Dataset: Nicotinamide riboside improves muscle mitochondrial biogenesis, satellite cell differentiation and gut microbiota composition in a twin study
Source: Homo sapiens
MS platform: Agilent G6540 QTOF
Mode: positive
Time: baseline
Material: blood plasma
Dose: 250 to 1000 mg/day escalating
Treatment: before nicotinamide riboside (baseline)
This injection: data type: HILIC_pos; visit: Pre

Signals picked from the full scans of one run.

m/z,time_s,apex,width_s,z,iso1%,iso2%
363.311,76,9.2e2,11,-,-,-
504.346,76,7.7e2,4,-,-,-
243.134,76,7.0e2,7,-,-,-
585.373,76,6.7e2,6,-,-,-
266.224,76,6.5e2,11,-,-,-
538.538,76,5.8e2,9,-,-,-
257.223,76,5.5e2,11,-,-,-
766.575,76,4.8e2,6,-,-,-
337.320,76,4.6e2,13,-,-,-
1280.913,76,4.4e2,6,-,-,-
272.233,76,4.0e2,4,-,-,-
502.328,76,1.3e3,6,1,46,-
609.230,76,8.3e2,3,1,47,-
391.343,76,7.6e2,17,-,-,-
515.413,76,6.2e2,13,-,-,-
109.076,76,6.1e2,13,-,-,-
288.219,76,5.6e2,5,-,-,-
598.317,76,4.6e2,3,-,-,-
384.347,77,1.4e3,16,-,-,-
466.325,77,1.1e3,4,-,-,-
590.454,77,1.1e3,4,1,51,-
574.384,77,8.4e2,5,-,-,-
596.367,77,7.9e2,4,-,-,-
1029.687,77,6.6e2,2,-,-,-
812.611,77,5.8e2,6,-,-,-
619.256,77,5.8e2,3,-,-,-
290.285,77,4.6e2,15,-,-,-
566.453,78,1.6e3,5,-,-,-
271.167,78,8.6e2,4,-,-,-
1038.660,78,7.2e2,4,-,-,-
975.674,78,6.2e2,2,-,-,-
428.384,78,6.0e2,9,-,-,-
1279.918,78,4.4e2,5,-,-,-
1005.685,78,3.9e2,2,-,-,-
128.081,78,1.9e3,2,-,-,-
585.227,78,8.7e2,4,-,-,-
574.317,78,6.9e2,3,-,-,-
1277.900,78,6.0e2,3,-,-,-
319.284,78,5.7e2,24,-,-,-
1254.904,78,5.7e2,3,1,53,-
211.170,78,5.3e2,5,-,-,-
153.139,78,5.1e2,6,-,-,-
733.581,78,4.7e2,2,-,-,-
172.171,78,3.8e2,4,-,-,-
1013.654,79,2.2e3,3,-,-,-
564.438,79,2.0e3,4,1,39,-
194.118,79,2.0e3,10,-,-,-
595.257,79,1.5e3,4,-,-,-
537.535,79,1.1e3,16,-,-,-
336.315,79,9.9e2,18,-,-,-
644.491,79,6.7e2,12,-,-,-
365.341,79,5.8e2,10,-,-,-
601.270,79,5.8e2,6,-,-,-
147.076,79,5.3e2,3,-,-,-
1281.929,79,4.3e2,17,-,-,-
176.143,79,4.0e2,7,-,-,-
234.220,79,3.9e2,6,-,-,-
590.323,79,1.7e3,3,1,40,-
1135.670,79,1.5e3,2,1,75,-
989.657,79,1.4e3,2,1,55,-
590.382,79,1.0e3,3,-,-,-
1061.653,79,1.0e3,6,1,65,-
606.295,79,7.7e2,2,-,-,-
691.538,79,6.4e2,4,-,-,-
111.055,79,5.3e2,7,-,-,-
1117.715,79,5.2e2,2,-,-,-
300.201,79,4.5e2,4,-,-,-
272.185,80,1.6e3,2,-,-,-
582.297,80,1.1e3,3,1,36,-
167.093,80,6.2e2,4,-,-,-
689.524,80,5.2e2,5,-,-,-
584.312,80,4.1e2,5,-,-,-
292.050,81,8.3e2,5,-,-,-
152.022,81,7.4e2,4,-,-,-
623.289,81,7.0e2,6,-,-,-
175.988,81,6.2e2,6,-,-,-
1073.746,81,6.2e2,3,-,-,-
237.231,81,4.9e2,13,-,-,-
145.076,81,4.1e2,12,-,-,-
562.327,81,1.8e3,5,1,26,-
1109.652,81,4.3e2,5,-,-,-
172.120,82,2.1e3,4,-,-,-
1571.100,82,9.3e2,2,1,63,-
629.501,82,3.9e2,6,-,-,-
1567.069,82,1.6e3,4,1,82,-
136.048,82,1.2e3,5,-,-,-
1589.052,82,1.0e3,4,1,79,-
302.196,82,1.0e3,2,-,-,-
534.357,82,5.5e2,4,-,-,-
72.044,82,4.7e2,7,-,-,-
672.291,83,2.0e3,4,1,32,-
506.360,83,1.6e3,6,1,46,-
416.316,83,7.6e2,6,-,-,-
1085.661,83,7.6e2,7,1,66,-
1083.668,83,6.5e2,3,-,-,-
621.275,83,6.5e2,2,-,-,-
560.312,84,2.1e3,4,1,34,-
396.163,84,1.8e3,4,-,-,-
217.015,84,1.2e3,7,-,-,-
151.062,84,7.3e2,3,-,-,-
333.299,84,5.4e2,3,-,-,-
1055.702,84,5.3e2,2,-,-,-
1096.617,84,5.3e2,2,-,-,-
330.228,84,1.6e3,3,-,-,-
1585.018,84,7.5e2,2,1,56,99
1051.678,84,6.9e2,2,-,-,-
532.341,84,5.3e2,4,-,-,-
534.396,84,5.0e2,4,-,-,-
1053.693,84,5.0e2,3,-,-,-
987.641,85,1.3e3,2,-,-,-
619.258,85,9.5e2,3,-,-,-
271.165,85,8.8e2,4,-,-,-
219.013,85,6.2e2,6,-,-,-
237.234,85,5.3e2,13,-,-,-
1104.603,85,2.2e3,3,1,78,-
1559.004,85,2.2e3,3,1,83,91
1277.901,85,9.6e2,6,1,53,-
1279.916,85,6.9e2,6,-,-,-
583.254,85,6.2e2,4,-,-,-
1301.897,85,4.9e2,5,1,71,-
1092.586,85,4.8e2,4,-,-,-
1305.929,85,4.1e2,16,-,-,-
1077.627,85,3.9e2,2,-,-,-
1080.602,86,1.7e3,3,1,80,-
104.107,86,1.3e3,4,-,-,-
578.393,86,1.2e3,4,-,-,-
257.115,86,9.4e2,4,-,-,-
1054.630,86,8.0e2,3,-,-,-
1068.585,86,8.0e2,4,1,58,-
1556.990,86,7.9e2,2,1,76,-
337.273,86,7.2e2,4,-,-,-
1053.625,86,6.4e2,4,-,-,-
963.640,86,5.9e2,4,1,79,-
1028.701,87,1.6e3,4,-,-,-
1532.989,87,9.6e2,4,1,80,-
281.105,87,9.3e2,4,-,-,-
782.467,87,6.1e2,4,1,76,-
313.275,87,1.4e3,5,1,31,-
1030.130,87,1.1e3,3,2,171,-
599.439,87,6.0e2,4,-,-,-
670.326,87,4.3e2,2,-,-,-
554.393,88,1.8e3,4,1,40,-
595.258,88,1.5e3,5,1,52,-
1044.585,88,1.2e3,4,1,77,-
1508.987,88,1.2e3,4,1,91,-
142.087,88,9.4e2,6,-,-,-
1253.902,88,7.8e2,5,1,65,66
497.100,88,6.6e2,4,-,-,-
770.466,88,6.3e2,3,2,121,-
318.228,89,7.8e2,5,-,-,-
1035.634,89,4.7e2,4,-,-,-
1011.638,89,1.4e3,2,1,55,-
782.964,89,5.4e2,4,-,-,-
111.092,89,4.5e2,7,-,-,-
987.642,90,1.3e3,3,1,49,-
506.358,90,1.3e3,4,-,-,-
384.771,90,1.0e3,4,2,49,-
1001.667,90,1.0e3,6,1,62,-
585.228,90,9.4e2,3,-,-,-
476.316,90,6.8e2,4,-,-,-
532.282,90,6.0e2,4,-,-,-
228.129,90,6.0e2,4,-,-,-
208.135,90,5.0e2,6,-,-,-
999.647,90,4.5e2,2,-,-,-
226.181,90,7.3e2,7,-,-,-
540.305,90,5.9e2,9,-,-,-
242.220,90,5.2e2,10,-,-,-
812.616,90,3.9e2,4,-,-,-
205.064,91,1.3e3,7,-,-,-
640.319,91,1.1e3,4,-,-,-
504.307,91,8.7e2,3,-,-,-
268.106,91,8.3e2,4,-,-,-
632.182,91,5.8e2,6,-,-,-
428.384,91,4.9e2,6,-,-,-
811.608,91,4.4e2,12,-,-,-
319.165,92,2.2e3,3,-,-,-
492.308,92,1.4e3,6,-,-,-
574.318,92,7.9e2,7,1,57,-
285.298,92,6.1e2,11,-,-,-
257.223,92,5.5e2,6,-,-,-
211.143,92,4.0e2,8,-,-,-
286.103,92,2.0e3,3,1,15,-
154.061,92,1.6e3,4,-,-,-
282.281,92,5.5e2,4,-,-,-
148.112,92,4.3e2,18,-,-,-
453.343,92,3.9e2,7,-,-,-
1208.426,92,3.9e2,3,-,-,-
181.084,93,2.0e3,4,-,-,-
72.080,93,2.0e3,3,-,-,-
159.028,93,1.9e3,3,-,-,-
504.342,93,1.0e3,4,-,-,-
351.263,93,8.0e2,4,-,-,-
711.100,93,6.8e2,5,-,-,-
475.281,93,5.8e2,4,-,-,-
372.273,93,5.8e2,15,-,-,-
813.010,93,5.2e2,5,-,-,-
815.007,93,4.9e2,6,-,-,-
256.176,93,4.8e2,7,-,-,-
381.338,93,4.7e2,5,-,-,-
560.302,93,4.1e2,7,-,-,-
963.642,93,1.5e3,4,1,73,-
60.080,93,1.0e3,2,-,-,-
188.071,94,2.2e3,3,-,-,-
480.345,94,1.4e3,4,-,-,-
312.326,94,1.1e3,7,-,-,-
337.142,94,7.8e2,9,-,-,-
136.050,94,6.8e2,10,-,-,-
210.162,94,5.4e2,4,-,-,-
156.113,94,4.4e2,9,-,-,-
735.103,94,3.9e2,4,-,-,-
319.283,94,3.9e2,7,-,-,-
506.265,95,1.0e3,3,-,-,-
146.027,95,5.9e2,5,-,-,-
155.118,95,5.0e2,29,-,-,-
381.345,95,4.8e2,8,-,-,-
450.297,95,4.5e2,4,-,-,-
382.140,95,4.3e2,3,-,-,-
336.315,95,9.3e2,9,-,-,-
234.222,95,6.9e2,10,-,-,-
631.180,95,4.4e2,5,-,-,-
369.348,95,4.3e2,8,-,-,-
157.170,95,4.0e2,15,-,-,-
644.495,96,9.0e2,9,-,-,-
347.232,96,8.2e2,3,-,-,-
214.183,96,7.3e2,4,-,-,-
541.449,96,6.5e2,29,-,-,-
464.283,96,4.2e2,4,-,-,-
195.186,96,7.0e2,11,-,-,-
469.389,96,6.8e2,9,-,-,-
359.126,96,5.0e2,12,-,-,-
182.987,96,4.8e2,5,-,-,-
279.132,98,1.8e3,4,-,-,-
301.187,98,1.4e3,3,-,-,-
480.310,98,1.1e3,5,-,-,-
466.293,98,8.7e2,4,-,-,-
678.322,98,7.2e2,3,-,-,-
585.230,98,6.6e2,3,-,-,-
370.208,98,6.1e2,4,-,-,-
292.155,98,6.1e2,4,-,-,-
454.332,98,4.4e2,4,-,-,-
300.203,98,4.4e2,11,-,-,-
150.127,98,4.1e2,8,-,-,-
290.285,98,4.0e2,10,-,-,-
371.167,99,6.2e2,4,-,-,-
203.063,99,5.7e2,31,-,-,-
195.146,99,4.8e2,2,-,-,-
213.197,99,4.8e2,10,-,-,-
257.225,100,4.6e2,7,-,-,-
702.541,100,5.8e2,15,-,-,-
208.169,100,4.1e2,5,-,-,-
488.311,100,3.8e2,3,-,-,-
114.090,101,7.9e2,9,-,-,-
193.142,101,7.2e2,7,-,-,-
109.076,101,5.9e2,17,-,-,-
181.169,101,4.5e2,7,-,-,-
340.352,101,4.5e2,22,-,-,-
708.499,101,4.3e2,12,-,-,-
472.373,101,3.8e2,10,-,-,-
466.329,101,2.3e3,4,1,42,-
497.424,101,8.3e2,10,-,-,-
777.691,101,7.8e2,5,-,-,-
322.285,101,7.7e2,4,-,-,-
227.153,101,5.7e2,5,-,-,-
364.141,101,5.7e2,17,-,-,-
440.384,101,4.8e2,12,-,-,-
428.379,101,4.2e2,3,-,-,-
672.524,102,5.5e2,9,-,-,-
145.986,102,5.1e2,8,-,-,-
257.222,102,4.7e2,4,-,-,-
464.313,103,1.7e3,4,1,27,-
130.097,103,9.0e2,4,-,-,-
195.149,103,6.9e2,5,-,-,-
267.134,103,6.3e2,5,-,-,-
243.205,103,4.1e2,6,-,-,-
285.298,103,9.0e2,5,-,-,-
173.081,103,5.3e2,3,-,-,-
781.552,103,4.0e2,6,-,-,-
548.276,104,1.1e3,4,1,38,-
391.285,104,9.2e2,13,-,-,-
336.315,104,8.9e2,9,-,-,-
302.195,104,7.7e2,6,-,-,-
272.234,104,5.4e2,10,-,-,-
486.296,104,4.5e2,5,-,-,-
144.121,104,4.5e2,7,-,-,-
243.184,104,1.3e3,3,-,-,-
428.336,104,9.9e2,23,-,-,-
440.277,104,6.9e2,4,-,-,-
242.222,104,6.6e2,16,-,-,-
538.536,104,5.5e2,15,-,-,-
629.497,104,4.5e2,9,-,-,-
385.273,104,3.9e2,4,-,-,-
237.232,105,4.7e2,11,-,-,-
525.280,105,4.4e2,3,-,-,-
337.142,106,9.0e2,27,-,-,-
168.123,106,7.2e2,17,-,-,-
601.472,106,5.7e2,2,-,-,-
309.299,106,5.5e2,17,-,-,-
153.100,106,4.2e2,7,-,-,-
199.130,106,9.2e2,7,-,-,-
226.181,106,8.8e2,9,-,-,-
220.120,106,6.6e2,3,-,-,-
334.306,106,4.1e2,7,-,-,-
534.315,107,9.5e2,4,-,-,-
312.155,107,8.4e2,15,-,-,-
221.093,107,7.6e2,3,-,-,-
454.373,107,5.7e2,43,-,-,-
289.293,107,5.2e2,18,-,-,-
171.149,107,4.6e2,10,-,-,-
429.338,107,4.2e2,7,-,-,-
352.324,107,3.9e2,13,-,-,-
482.325,107,1.7e3,4,1,32,-
504.306,107,8.3e2,6,-,-,-
460.278,107,7.4e2,5,-,-,-
540.366,108,2.0e3,6,-,-,-
537.535,108,1.3e3,45,-,-,-
302.198,108,1.0e3,9,-,-,-
266.112,108,6.5e2,4,-,-,-
243.207,108,5.4e2,5,-,-,-
659.513,108,5.3e2,42,-,-,-
299.139,108,4.9e2,6,-,-,-
131.162,108,4.7e2,7,-,-,-
410.348,108,4.6e2,6,-,-,-
281.114,109,1.1e3,4,-,-,-
358.092,109,8.1e2,24,-,-,-
365.347,109,5.1e2,12,-,-,-
325.201,109,5.1e2,5,-,-,-
325.148,109,4.1e2,4,-,-,-
206.189,109,3.8e2,7,-,-,-
526.266,110,1.1e3,2,-,-,-
428.385,110,5.5e2,5,-,-,-
226.083,111,1.9e3,4,-,-,-
279.171,111,8.5e2,5,-,-,-
116.107,111,7.4e2,5,-,-,-
272.230,111,7.3e2,9,-,-,-
531.219,111,5.8e2,5,-,-,-
675.674,111,4.7e2,5,-,-,-
472.371,111,4.4e2,7,-,-,-
210.160,111,6.8e2,7,-,-,-
119.089,111,4.4e2,26,-,-,-
180.089,112,8.7e2,3,-,-,-
333.298,112,8.6e2,13,-,-,-
262.253,112,7.0e2,16,-,-,-
145.134,112,4.5e2,4,-,-,-
300.203,112,4.0e2,6,-,-,-
197.127,112,4.3e2,11,-,-,-
208.170,112,4.0e2,7,-,-,-
500.275,113,2.2e3,4,1,21,-
308.295,113,1.8e3,101,-,-,-
382.378,113,6.8e2,18,-,-,-
260.069,113,6.4e2,4,-,-,-
364.305,113,5.2e2,5,-,-,-
162.127,113,4.9e2,38,-,-,-
337.274,113,4.7e2,5,-,-,-
557.440,113,4.6e2,7,-,-,-
287.171,114,1.5e3,5,-,-,-
181.072,114,9.7e2,4,-,-,-
226.180,114,7.2e2,4,-,-,-
115.069,114,4.7e2,10,-,-,-
100.051,114,7.2e2,4,-,-,-
440.380,114,4.0e2,8,-,-,-
210.165,114,3.9e2,6,-,-,-
199.083,115,2.0e3,5,-,-,-
143.154,115,7.9e2,5,-,-,-
300.200,115,4.8e2,13,-,-,-
208.134,115,4.7e2,4,-,-,-
454.293,115,2.1e3,4,-,-,-
226.159,115,1.8e3,14,-,-,-
476.277,115,8.8e2,4,-,-,-
680.339,115,6.8e2,4,-,-,-
139.050,115,6.7e2,15,-,-,-
272.233,115,5.9e2,35,-,-,-
485.359,115,5.5e2,3,-,-,-
59.060,115,5.1e2,13,-,-,-
703.570,115,3.9e2,16,-,-,-
658.358,116,8.3e2,5,1,53,-
336.312,116,8.2e2,7,-,-,-
530.323,116,6.0e2,5,-,-,-
256.175,116,4.8e2,10,-,-,-
288.228,116,3.9e2,10,-,-,-
626.303,117,2.1e3,4,1,32,-
244.191,117,1.2e3,21,-,-,-
175.079,117,1.1e3,4,-,-,-
213.146,117,5.2e2,6,-,-,-
152.101,117,4.6e2,10,-,-,-
112.039,117,8.8e2,3,-,-,-
428.382,117,6.6e2,11,-,-,-
203.065,117,5.3e2,9,-,-,-
551.210,117,4.9e2,2,-,-,-
309.299,117,4.5e2,16,-,-,-
313.155,118,2.0e3,4,1,25,-
276.196,118,1.2e3,37,-,-,-
391.343,118,8.0e2,4,-,-,-
288.123,118,6.3e2,4,-,-,-
111.091,118,4.9e2,20,-,-,-
237.231,118,7.4e2,4,-,-,-
538.349,118,7.2e2,11,-,-,-
1073.559,118,6.8e2,4,-,-,-
439.194,118,6.0e2,3,-,-,-
206.116,118,4.7e2,6,-,-,-
508.341,118,3.9e2,4,-,-,-
